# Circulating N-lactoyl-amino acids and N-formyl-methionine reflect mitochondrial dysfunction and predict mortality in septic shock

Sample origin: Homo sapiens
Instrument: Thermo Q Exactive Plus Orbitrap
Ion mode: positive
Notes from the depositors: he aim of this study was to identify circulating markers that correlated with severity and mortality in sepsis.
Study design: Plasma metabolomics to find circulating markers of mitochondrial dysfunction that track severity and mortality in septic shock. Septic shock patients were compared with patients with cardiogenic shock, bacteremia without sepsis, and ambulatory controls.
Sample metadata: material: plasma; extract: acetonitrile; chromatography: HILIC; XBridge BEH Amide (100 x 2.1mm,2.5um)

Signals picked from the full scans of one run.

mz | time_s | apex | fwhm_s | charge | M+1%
132.075 | 804 | 5.0e4 | 125 | - | -
315.099 | 804 | 4.0e4 | 43 | - | -
215.093 | 816 | 3.5e4 | 122 | - | -
276.921 | 821 | 8.6e4 | 200 | - | -
176.962 | 823 | 2.7e5 | 123 | - | -
114.066 | 823 | 2.4e5 | 8 | - | -
254.939 | 823 | 5.5e4 | 165 | - | -
188.092 | 823 | 5.0e4 | 383 | - | -
76.039 | 823 | 3.7e4 | 118 | - | -
186.107 | 824 | 4.7e4 | 148 | - | -
84.044 | 825 | 3.9e5 | 157 | - | -
145.050 | 825 | 4.7e4 | 108 | - | -
230.990 | 825 | 4.5e4 | 109 | - | -
85.028 | 827 | 5.0e4 | 121 | - | -
127.039 | 828 | 3.5e4 | 88 | - | -
135.081 | 829 | 2.2e5 | 159 | - | -
137.133 | 829 | 4.3e4 | 115 | - | -
79.021 | 829 | 3.5e4 | 135 | - | -
99.044 | 831 | 3.7e4 | 117 | - | -
113.060 | 833 | 4.4e4 | 81 | - | -
190.107 | 833 | 4.4e4 | 223 | - | -
157.975 | 833 | 3.4e4 | 87 | - | -
124.039 | 834 | 7.5e4 | 222 | - | -
81.070 | 834 | 3.8e4 | 126 | - | -
180.087 | 836 | 1.3e5 | 188 | - | -
114.066 | 838 | 2.3e5 | 7 | - | -
274.932 | 838 | 1.2e5 | 79 | - | -
290.906 | 838 | 7.8e4 | 76 | - | -
220.991 | 838 | 4.0e4 | 35 | - | -
119.086 | 840 | 2.0e5 | 153 | - | -
224.965 | 840 | 1.1e5 | 78 | - | -
168.998 | 840 | 9.6e4 | 64 | - | -
210.988 | 840 | 7.2e4 | 75 | - | -
161.024 | 842 | 4.5e5 | 66 | 1 | 4
129.055 | 842 | 3.3e4 | 77 | - | -
208.991 | 844 | 1.1e6 | 79 | 1 | 2
254.975 | 844 | 3.5e5 | 71 | - | -
126.055 | 844 | 1.3e5 | 199 | - | -
209.990 | 844 | 1.0e5 | 75 | - | -
144.066 | 844 | 8.6e4 | 375 | - | -
106.068 | 844 | 6.6e4 | 155 | - | -
96.995 | 844 | 6.3e4 | 66 | - | -
136.076 | 844 | 6.1e4 | 233 | - | -
108.044 | 844 | 6.1e4 | 156 | - | -
122.060 | 844 | 5.0e4 | 144 | - | -
88.039 | 844 | 4.8e4 | 121 | - | -
262.077 | 844 | 3.8e4 | 64 | - | -
318.939 | 845 | 1.8e5 | 42 | - | -
240.000 | 845 | 1.4e5 | 48 | 1 | 19
88.058 | 845 | 1.2e5 | 117 | - | -
174.973 | 845 | 1.1e5 | 64 | - | -
240.998 | 845 | 1.0e5 | 50 | - | -
317.172 | 845 | 8.6e4 | 9 | - | -
382.200 | 845 | 7.0e4 | 71 | - | -
316.979 | 845 | 6.4e4 | 68 | - | -
501.199 | 845 | 6.1e4 | 123 | 1 | 29
103.050 | 845 | 4.7e4 | 194 | - | -
317.943 | 845 | 4.6e4 | 39 | - | -
165.055 | 845 | 4.6e4 | 8 | - | -
286.968 | 845 | 4.5e4 | 52 | - | -
279.030 | 845 | 4.0e4 | 119 | - | -
143.070 | 845 | 3.9e4 | 91 | - | -
131.070 | 845 | 3.7e4 | 64 | - | -
319.938 | 845 | 3.4e4 | 34 | - | -
313.983 | 846 | 1.5e5 | 42 | 1 | 16
100.051 | 846 | 5.9e4 | 157 | - | -
256.973 | 846 | 4.8e4 | 42 | - | -
333.146 | 846 | 4.1e4 | 8 | - | -
312.987 | 846 | 4.1e4 | 30 | - | -
340.248 | 846 | 3.6e4 | 7 | - | -
255.974 | 846 | 3.4e4 | 64 | - | -
295.191 | 848 | 1.2e5 | 7 | - | -
528.199 | 848 | 3.7e4 | 83 | - | -
231.066 | 849 | 4.3e5 | 37 | 1 | 6
191.074 | 849 | 3.2e5 | 35 | 1 | 7
199.009 | 849 | 1.7e5 | 71 | - | -
259.061 | 849 | 1.1e5 | 72 | - | -
167.037 | 849 | 8.9e4 | 31 | - | -
222.113 | 849 | 3.3e4 | 25 | - | -
229.050 | 850 | 5.8e5 | 18 | 1 | 6
194.118 | 850 | 4.2e5 | 14 | 1 | 11
189.058 | 850 | 3.2e5 | 35 | 1 | 8
165.022 | 850 | 1.5e5 | 24 | - | -
134.118 | 850 | 8.7e4 | 25 | - | -
245.024 | 850 | 7.1e4 | 37 | - | -
338.163 | 850 | 6.9e4 | 21 | - | -
247.040 | 850 | 6.6e4 | 41 | - | -
409.200 | 850 | 5.6e4 | 22 | - | -
271.227 | 850 | 5.5e4 | 5 | - | -
101.060 | 850 | 4.9e4 | 122 | - | -
219.069 | 850 | 4.2e4 | 20 | - | -
311.163 | 850 | 3.8e4 | 69 | - | -
265.027 | 850 | 3.7e4 | 12 | - | -
299.258 | 852 | 6.8e4 | 5 | - | -
316.285 | 852 | 3.4e4 | 12 | - | -
185.081 | 853 | 9.6e4 | 16 | - | -
321.240 | 853 | 4.2e4 | 5 | - | -
172.133 | 854 | 1.5e5 | 9 | - | -
241.070 | 854 | 1.3e5 | 13 | - | -
126.066 | 854 | 9.2e4 | 32 | - | -
217.107 | 854 | 8.9e4 | 22 | - | -
108.056 | 854 | 7.3e4 | 17 | - | -
223.064 | 854 | 7.2e4 | 12 | - | -
109.101 | 854 | 6.3e4 | 14 | - | -
192.088 | 854 | 5.9e4 | 18 | - | -
161.081 | 854 | 3.8e4 | 83 | - | -
122.071 | 855 | 2.2e5 | 14 | - | -
316.188 | 855 | 1.8e5 | 6 | - | -
339.264 | 855 | 1.6e5 | 6 | 1 | 23
200.165 | 855 | 1.0e5 | 6 | - | -
220.133 | 855 | 7.6e4 | 6 | - | -
186.149 | 855 | 5.5e4 | 8 | - | -
155.107 | 855 | 5.1e4 | 14 | - | -
95.086 | 855 | 4.8e4 | 19 | - | -
297.083 | 855 | 3.5e4 | 8 | - | -
234.186 | 855 | 3.4e4 | 6 | - | -
120.056 | 857 | 2.5e5 | 16 | 1 | 7
214.180 | 857 | 1.4e5 | 6 | - | -
327.008 | 857 | 1.4e5 | 8 | - | -
329.005 | 857 | 1.3e5 | 8 | - | -
149.082 | 857 | 7.2e4 | 14 | - | -
173.082 | 857 | 7.0e4 | 12 | - | -
163.075 | 857 | 5.9e4 | 6 | - | -
332.162 | 857 | 5.2e4 | 5 | - | -
98.984 | 857 | 4.6e4 | 9 | - | -
239.128 | 857 | 4.4e4 | 5 | - | -
354.285 | 857 | 4.0e4 | 5 | - | -
331.002 | 857 | 4.0e4 | 9 | - | -
159.067 | 857 | 3.9e4 | 17 | - | -
228.196 | 858 | 3.7e5 | 6 | 1 | 12
432.238 | 858 | 1.2e5 | 8 | 1 | 24
128.107 | 858 | 1.0e5 | 65 | - | -
143.118 | 858 | 7.6e4 | 12 | - | -
123.085 | 858 | 7.5e4 | 134 | - | -
399.251 | 858 | 7.5e4 | 8 | - | -
294.206 | 858 | 6.8e4 | 6 | - | -
158.154 | 858 | 6.7e4 | 6 | - | -
473.265 | 858 | 6.5e4 | 8 | - | -
197.989 | 858 | 6.1e4 | 47 | - | -
199.169 | 858 | 5.2e4 | 10 | - | -
148.087 | 858 | 5.2e4 | 16 | - | -
136.087 | 858 | 5.2e4 | 14 | - | -
227.175 | 858 | 4.6e4 | 13 | - | -
111.067 | 858 | 4.5e4 | 21 | - | -
163.098 | 858 | 4.4e4 | 16 | - | -
139.050 | 858 | 4.1e4 | 216 | - | -
227.201 | 858 | 3.5e4 | 6 | - | -
304.248 | 858 | 3.4e4 | 9 | - | -
153.077 | 858 | 3.3e4 | 40 | - | -
177.077 | 858 | 3.3e4 | 17 | - | -
149.023 | 859 | 5.2e5 | 9 | 1 | 8
279.159 | 859 | 2.6e5 | 8 | 1 | 18
205.086 | 859 | 1.4e5 | 10 | - | -
415.212 | 859 | 1.4e5 | 8 | 1 | 26
134.071 | 859 | 1.4e5 | 14 | - | -
262.238 | 859 | 1.2e5 | 9 | - | -
288.253 | 859 | 1.2e5 | 9 | - | -
174.078 | 859 | 1.0e5 | 13 | - | -
258.243 | 859 | 7.7e4 | 8 | - | -
135.067 | 859 | 5.6e4 | 17 | - | -
179.118 | 859 | 5.4e4 | 9 | - | -
146.071 | 859 | 3.7e4 | 12 | - | -
255.232 | 859 | 3.6e4 | 12 | - | -
147.055 | 859 | 3.4e4 | 14 | - | -
460.269 | 859 | 3.4e4 | 5 | - | -
290.269 | 861 | 8.2e5 | 8 | 1 | 17
313.143 | 861 | 4.8e5 | 10 | 1 | 21
91.054 | 861 | 2.2e5 | 12 | - | -
353.266 | 861 | 7.7e4 | 8 | - | -
228.232 | 861 | 7.6e4 | 10 | - | -
457.161 | 861 | 6.0e4 | 77 | - | -
358.201 | 861 | 4.7e4 | 8 | - | -
242.248 | 861 | 3.5e4 | 5 | - | -
554.176 | 861 | 3.5e4 | 8 | - | -
256.264 | 862 | 1.7e5 | 8 | 1 | 13
282.279 | 862 | 1.2e5 | 8 | 1 | 20
318.300 | 862 | 7.3e4 | 8 | - | -
96.056 | 862 | 5.4e4 | 19 | - | -
352.321 | 862 | 3.5e4 | 6 | - | -
272.259 | 862 | 3.3e4 | 6 | - | -
281.048 | 863 | 3.7e5 | 57 | - | -
263.056 | 863 | 2.1e5 | 82 | - | -
430.162 | 863 | 1.6e5 | 88 | - | -
263.038 | 863 | 1.4e5 | 58 | - | -
261.077 | 863 | 1.1e5 | 79 | - | -
331.045 | 863 | 9.3e4 | 45 | - | -
297.022 | 863 | 7.7e4 | 65 | - | -
381.297 | 863 | 6.0e4 | 6 | - | -
288.004 | 863 | 5.5e4 | 45 | - | -
278.903 | 863 | 5.1e4 | 100 | - | -
198.185 | 863 | 3.9e4 | 12 | - | -
125.107 | 864 | 1.5e5 | 9 | - | -
142.123 | 864 | 1.0e5 | 21 | - | -
217.083 | 864 | 4.2e4 | 14 | - | -
279.012 | 864 | 3.8e4 | 60 | - | -
218.936 | 864 | 3.8e4 | 313 | - | -
230.248 | 866 | 4.3e4 | 6 | - | -
258.279 | 867 | 8.4e4 | 9 | - | -
172.170 | 867 | 6.4e4 | 6 | - | -
302.940 | 867 | 3.9e4 | 82 | - | -
122.096 | 868 | 6.1e5 | 8 | 1 | 9
156.138 | 868 | 4.8e4 | 19 | - | -
274.274 | 871 | 1.6e5 | 6 | 1 | 18
246.243 | 872 | 3.1e5 | 6 | 1 | 13
337.049 | 874 | 4.5e4 | 40 | - | -
339.038 | 875 | 1.2e5 | 49 | 1 | 12
218.212 | 875 | 6.0e4 | 6 | - | -
242.973 | 875 | 4.4e4 | 58 | - | -
139.123 | 876 | 1.1e5 | 9 | - | -
361.020 | 877 | 3.5e4 | 44 | - | -
216.099 | 879 | 4.5e4 | 13 | - | -
346.311 | 880 | 7.5e4 | 8 | - | -
304.300 | 881 | 1.2e5 | 9 | 1 | 23
219.175 | 881 | 4.3e4 | 6 | - | -
348.326 | 883 | 9.1e4 | 8 | - | -
242.284 | 883 | 5.4e4 | 5 | - | -
332.331 | 883 | 4.9e4 | 10 | - | -
230.248 | 884 | 4.0e5 | 6 | 1 | 13
223.045 | 884 | 8.9e4 | 79 | - | -
342.975 | 884 | 3.8e4 | 49 | - | -
228.269 | 884 | 3.7e4 | 6 | - | -
118.086 | 885 | 8.6e5 | 39 | - | -
359.124 | 885 | 3.6e5 | 69 | - | -
396.916 | 885 | 1.1e5 | 52 | 1 | 30
391.961 | 885 | 1.0e5 | 41 | - | -
315.068 | 885 | 9.2e4 | 38 | - | -
270.279 | 885 | 5.2e4 | 6 | - | -
303.087 | 885 | 4.6e4 | 70 | - | -
287.092 | 885 | 4.5e4 | 66 | - | -
272.295 | 886 | 4.0e4 | 6 | - | -
202.217 | 888 | 1.4e5 | 6 | - | -
174.185 | 888 | 4.6e4 | 12 | - | -
224.095 | 890 | 1.6e5 | 58 | - | -
360.128 | 890 | 5.0e4 | 69 | - | -
291.087 | 890 | 4.3e4 | 75 | - | -
205.170 | 890 | 3.7e4 | 13 | - | -
446.135 | 890 | 3.3e4 | 94 | - | -
277.072 | 892 | 5.5e4 | 62 | - | -
199.001 | 892 | 5.1e4 | 29 | - | -
191.154 | 894 | 1.6e5 | 17 | - | -
375.098 | 896 | 7.2e4 | 73 | - | -
156.077 | 897 | 1.3e5 | 16 | - | -
165.139 | 897 | 8.9e4 | 12 | - | -
88.076 | 899 | 1.0e6 | 35 | - | -
177.139 | 901 | 2.0e5 | 10 | 1 | 11
185.165 | 901 | 3.6e4 | 8 | - | -
137.107 | 902 | 3.0e5 | 12 | 1 | 9
120.081 | 902 | 2.4e5 | 12 | 1 | 8
136.112 | 907 | 5.6e4 | 8 | - | -
